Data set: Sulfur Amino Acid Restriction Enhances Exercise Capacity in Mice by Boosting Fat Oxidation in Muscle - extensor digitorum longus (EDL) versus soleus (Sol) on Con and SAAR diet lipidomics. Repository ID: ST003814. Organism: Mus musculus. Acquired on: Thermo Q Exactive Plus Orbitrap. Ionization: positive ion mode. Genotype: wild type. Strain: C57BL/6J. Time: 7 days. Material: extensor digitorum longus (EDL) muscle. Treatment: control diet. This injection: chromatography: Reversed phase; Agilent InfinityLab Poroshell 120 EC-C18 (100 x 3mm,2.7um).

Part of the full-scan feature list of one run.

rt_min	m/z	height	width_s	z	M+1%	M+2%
12.29	700.489	3.6e5	11	1	40	-
12.32	702.648	1.3e6	11	1	54	14
12.32	715.645	1.2e6	11	1	46	10
12.32	758.714	9.8e5	13	1	57	14
12.32	674.619	5.6e5	11	1	46	-
12.32	739.645	4.7e5	11	1	42	-
12.32	802.702	3.2e5	8	1	55	-
12.32	800.522	3.0e5	11	1	50	-
12.32	753.661	2.2e5	10	1	49	-
12.32	910.544	1.5e5	13	-	-	-
12.34	597.936	1.2e6	29	1	22	-
12.34	639.581	9.7e5	10	1	54	17
12.34	816.718	3.8e5	13	-	-	-
12.34	461.398	2.9e5	8	-	-	-
12.34	518.420	2.7e5	17	1	41	-
12.34	806.533	2.7e5	20	-	-	-
12.34	505.352	1.8e5	8	-	-	-
12.34	691.314	1.7e5	6	-	-	-
12.34	674.287	1.5e5	7	-	-	-
12.34	788.687	1.5e5	13	-	-	-
12.34	579.535	1.5e5	16	-	-	-
12.34	413.414	1.5e5	8	-	-	-
12.34	823.560	1.5e5	17	-	-	-
12.36	441.372	1.1e6	58	1	30	-
12.36	414.411	5.9e5	10	1	25	-
12.36	465.477	3.1e5	8	-	-	-
12.36	750.504	3.1e5	14	1	49	-
12.36	393.336	2.7e5	10	-	-	-
12.36	453.477	2.5e5	8	1	34	-
12.36	439.462	2.2e5	8	-	-	-
12.36	540.477	1.9e5	51	1	36	-
12.36	514.462	1.8e5	85	1	38	-
12.36	610.577	1.7e5	44	-	-	-
12.36	670.241	1.6e5	6	-	-	-
12.36	740.706	1.5e5	49	-	-	-
12.36	442.388	1.5e5	13	-	-	-
12.39	477.467	1.0e6	13	1	30	-
12.39	528.477	3.5e5	31	1	34	-
12.39	531.475	3.4e5	10	-	-	-
12.39	498.451	2.0e5	18	-	-	-
12.39	564.571	1.6e5	10	-	-	-
12.39	284.294	1.5e5	13	-	-	-
12.41	463.378	5.3e5	11	1	36	-
12.41	509.493	3.1e5	10	1	36	-
12.41	605.299	3.0e5	10	1	40	-
12.41	526.519	2.2e5	11	-	-	-
12.41	362.305	1.8e5	10	-	-	-
12.41	648.629	1.6e5	14	-	-	-
12.43	752.522	5.6e5	13	1	41	-
12.43	834.527	3.7e5	23	1	48	-
12.43	608.597	2.1e5	14	-	-	-
12.43	723.540	2.0e5	8	1	38	-
12.46	489.477	1.2e6	10	1	36	22
12.46	410.339	6.7e5	10	1	24	-
12.46	838.558	5.5e5	10	1	50	-
12.46	433.415	5.4e5	10	1	34	12
12.46	578.587	5.2e5	10	1	38	-
12.46	552.571	4.8e5	10	1	43	-
12.46	501.464	4.3e5	10	1	30	-
12.46	549.524	3.7e5	17	1	40	-
12.46	524.540	3.5e5	10	1	36	-
12.46	650.645	2.3e5	13	1	46	-
12.46	561.535	1.5e5	8	-	-	-
12.48	566.550	7.2e5	14	1	40	-
12.48	566.587	5.8e5	10	1	44	-
12.48	636.629	5.5e5	14	-	-	-
12.48	530.493	3.0e5	30	1	34	-
12.48	622.613	3.0e5	16	1	43	-
12.48	716.521	2.4e5	23	-	-	-
12.48	468.477	2.1e5	16	-	-	-
12.48	451.450	1.9e5	17	-	-	-
12.48	447.430	1.9e5	8	-	-	-
12.48	542.493	1.7e5	59	-	-	-
12.48	441.297	1.4e5	60	-	-	-
12.50	443.388	8.8e5	49	1	34	-
12.50	445.367	4.3e5	11	1	33	-
12.50	884.543	3.9e5	16	1	58	21
12.50	395.388	3.5e5	42	-	-	-
12.50	516.477	2.1e5	45	1	40	-
12.50	826.537	1.8e5	10	1	60	-
12.50	854.575	1.6e5	11	-	-	-
12.50	985.601	1.5e5	7	1	72	-
12.53	980.645	9.2e5	8	1	63	22
12.53	495.513	1.5e5	8	-	-	-
12.60	663.639	9.0e5	14	1	46	-
12.60	551.503	2.7e5	11	1	36	-
12.60	740.543	2.2e5	10	-	-	-
12.60	811.481	1.5e5	11	-	-	-
12.62	950.635	2.6e5	8	1	56	-
12.62	824.520	2.4e5	11	1	45	-
12.62	428.373	2.3e5	10	-	-	-
12.65	689.559	1.1e6	10	1	45	10
12.65	939.595	4.6e5	8	1	59	-
12.65	764.537	4.1e5	11	1	52	-
12.65	682.459	3.7e5	10	1	53	-
12.65	665.433	3.6e5	11	1	48	-
12.65	472.399	3.5e5	14	1	30	-
12.65	431.388	2.2e5	73	-	-	-
12.65	750.744	1.5e5	17	1	66	-
12.67	782.712	9.7e5	14	1	60	-
12.67	647.422	8.7e5	14	1	50	12
12.67	752.537	3.4e5	11	1	53	-
12.67	738.521	2.6e5	10	1	46	-
12.67	461.398	2.4e5	8	-	-	-
12.67	676.303	1.8e5	8	-	-	-
12.69	770.713	1.1e6	16	1	54	-
12.69	383.330	5.4e5	30	1	33	-
12.69	728.666	4.4e5	14	1	57	-
12.69	705.589	4.1e5	14	1	56	-
12.69	423.361	3.6e5	17	1	41	-
12.69	353.341	3.6e5	11	1	22	-
12.69	624.592	2.2e5	30	-	-	-
12.69	488.394	1.8e5	10	-	-	-
12.72	790.537	3.6e5	25	-	-	-
12.72	741.661	2.7e5	13	1	49	-
12.72	412.342	2.1e5	8	-	-	-
12.72	700.635	1.7e5	16	-	-	-
12.74	411.361	8.6e5	11	1	28	-
12.74	522.597	7.6e5	11	1	40	-
12.74	741.551	2.6e5	10	-	-	-
12.74	506.362	2.3e5	10	1	45	-
12.76	749.532	1.0e6	10	1	40	10
12.76	681.428	7.3e5	10	1	46	-
12.76	771.514	6.9e5	8	1	43	-
12.76	768.532	4.7e5	8	-	-	-
12.76	780.530	4.2e5	6	1	61	-
12.76	433.331	2.6e5	22	-	-	-
12.76	754.518	2.4e5	7	1	59	-
12.76	798.543	2.1e5	8	-	-	-
12.76	726.485	2.1e5	7	1	45	-
12.76	793.496	1.9e5	8	-	-	-
12.76	561.560	1.9e5	8	-	-	-
12.76	431.351	1.9e5	10	-	-	-
12.79	698.454	1.3e6	8	1	44	11
12.79	671.608	5.9e5	13	1	51	-
12.79	924.270	3.7e5	8	1	68	60
12.79	750.504	1.9e5	10	1	55	-
12.81	692.522	1.3e6	11	1	38	12
12.81	374.305	4.3e5	8	-	-	-
12.81	663.453	2.4e5	159	-	-	-
12.83	933.546	5.2e5	11	1	47	-
12.83	847.732	2.8e5	65	-	-	-
12.83	603.534	1.9e5	25	-	-	-
12.83	413.362	1.6e5	13	-	-	-
12.83	662.475	1.6e5	13	-	-	-
12.83	742.480	1.6e5	10	-	-	-
12.86	911.565	8.3e5	11	1	50	-
12.86	651.534	7.6e5	11	1	48	-
12.86	880.590	2.9e5	10	1	47	-
12.88	742.538	5.0e5	17	1	40	15
12.88	760.490	3.9e5	14	1	72	-
12.88	584.524	2.4e5	13	1	34	-
12.88	836.590	2.0e5	6	1	50	-
12.88	779.229	1.7e5	10	-	-	-
12.88	931.527	1.6e5	13	-	-	-
12.90	909.545	8.9e5	13	1	46	-
12.90	852.553	8.5e5	10	1	51	18
12.90	665.596	5.6e5	67	-	-	-
12.90	816.492	2.8e5	10	1	52	-
12.90	885.497	1.7e5	10	1	52	-
12.90	801.021	1.6e5	6	-	-	-
12.93	831.561	2.8e5	10	-	-	-
12.93	594.581	2.2e5	14	-	-	-
12.93	777.846	1.6e5	7	-	-	-
12.95	649.401	7.4e5	10	1	31	-
12.95	850.534	6.2e5	14	1	45	-
12.95	757.546	4.1e5	8	-	-	-
12.95	385.346	3.2e5	25	1	36	-
12.95	666.427	2.8e5	10	-	-	-
12.95	355.320	2.5e5	10	-	-	-
12.95	824.541	1.5e5	10	-	-	-
12.97	696.475	1.4e6	10	1	50	15
12.97	794.547	1.2e6	8	1	55	-
12.97	679.448	6.5e5	8	1	44	-
12.97	790.702	5.8e5	58	-	-	-
12.97	791.510	3.4e5	8	1	56	-
12.97	717.425	2.7e5	13	1	43	-
12.97	784.527	1.9e5	8	-	-	-
12.97	724.506	1.7e5	7	-	-	-
12.97	517.388	1.5e5	6	-	-	-
13.00	768.532	8.2e5	10	1	46	15
13.00	782.547	7.5e5	10	1	58	18
13.00	740.500	6.0e5	10	1	55	-
13.00	418.331	4.5e5	10	1	33	-
13.00	812.558	3.8e5	8	1	49	-
13.00	796.564	3.6e5	13	1	44	-
13.00	753.496	3.5e5	8	-	-	-
13.00	409.403	3.2e5	39	1	32	-
13.00	777.497	2.2e5	8	-	-	-
13.00	834.729	2.2e5	22	1	55	-
13.00	790.248	1.8e5	7	-	-	-
13.02	419.315	1.4e6	52	1	24	-
13.02	858.524	1.1e6	8	1	54	14
13.02	816.552	7.5e5	11	1	47	16
13.02	369.336	6.7e5	8	1	20	-
13.02	445.403	3.2e5	62	-	-	-
13.02	407.351	2.7e5	8	-	-	-
13.02	880.507	2.6e5	7	1	47	-
13.02	367.356	2.3e5	10	-	-	-
13.02	750.562	2.1e5	10	1	49	-
